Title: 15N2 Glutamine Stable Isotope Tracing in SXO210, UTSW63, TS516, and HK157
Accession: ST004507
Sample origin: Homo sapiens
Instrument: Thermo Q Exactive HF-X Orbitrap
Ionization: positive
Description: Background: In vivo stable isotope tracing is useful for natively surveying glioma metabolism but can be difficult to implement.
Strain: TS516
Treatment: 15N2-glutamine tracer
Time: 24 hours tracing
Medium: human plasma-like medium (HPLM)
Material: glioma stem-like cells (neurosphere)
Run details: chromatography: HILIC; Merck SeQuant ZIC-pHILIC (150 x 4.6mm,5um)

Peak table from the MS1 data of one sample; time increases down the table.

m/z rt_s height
482.359 96 9.3e4
523.244 96 8.9e4
760.460 96 8.8e4
304.285 96 8.6e4
453.367 96 7.4e4
212.148 97 3.5e5
442.351 97 1.2e5
444.367 97 8.9e4
760.618 97 6.8e4
233.078 98 1.6e5
508.374 98 5.7e4
304.289 99 1.7e5
799.542 99 1.3e5
287.232 99 1.1e5
345.282 99 9.2e4
114.094 99 8.5e4
495.325 99 5.4e4
344.242 99 5.3e4
817.575 99 5.0e4
465.315 99 3.9e4
204.105 100 1.5e5
334.337 100 9.4e4
796.523 100 9.1e4
130.086 100 7.2e4
486.291 100 6.9e4
306.305 101 4.0e5
114.037 101 3.7e5
150.112 101 1.2e5
239.094 101 7.3e4
424.281 101 6.2e4
307.110 102 1.2e5
189.069 102 7.4e4
359.290 102 4.9e4
423.288 102 4.8e4
453.342 102 4.4e4
352.132 104 9.1e4
258.206 104 8.4e4
230.138 104 7.7e4
340.291 104 4.9e4
372.328 104 4.6e4
482.322 105 2.2e5
481.310 105 7.3e4
146.081 105 7.2e4
108.080 105 7.2e4
172.152 105 6.5e4
304.317 105 5.5e4
332.963 106 1.8e5
140.010 106 8.0e4
246.242 106 5.6e4
74.060 106 4.7e4
167.993 107 3.6e5
240.231 107 3.1e5
419.770 107 9.6e4
210.185 107 9.1e4
240.195 107 8.6e4
202.143 107 5.8e4
176.875 107 5.6e4
136.021 108 4.0e5
212.236 108 2.7e5
99.055 108 2.1e5
215.977 108 2.1e5
304.397 108 1.4e5
342.372 108 1.3e5
466.328 108 1.0e5
340.258 108 8.6e4
198.160 108 8.3e4
103.086 108 7.7e4
160.901 108 6.9e4
97.064 108 5.8e4
310.200 108 5.5e4
332.340 108 5.1e4
344.278 109 3.9e5
438.296 109 1.9e5
317.188 109 1.4e5
468.307 109 1.1e5
76.074 109 8.9e4
143.081 109 8.4e4
343.294 110 3.2e5
102.055 110 2.2e5
309.125 110 1.7e5
118.061 110 1.4e5
89.059 110 1.2e5
147.055 110 7.5e4
208.117 110 6.8e4
520.506 110 6.5e4
269.158 110 6.2e4
100.112 110 6.1e4
87.055 110 6.0e4
76.074 110 4.9e4
145.097 110 4.6e4
778.571 110 3.6e4
189.052 112 1.5e5
130.086 112 6.7e4
756.586 112 6.5e4
111.080 112 6.2e4
213.159 112 4.5e4
163.147 113 3.5e5
181.158 113 2.1e5
124.112 113 2.0e5
118.065 113 1.8e5
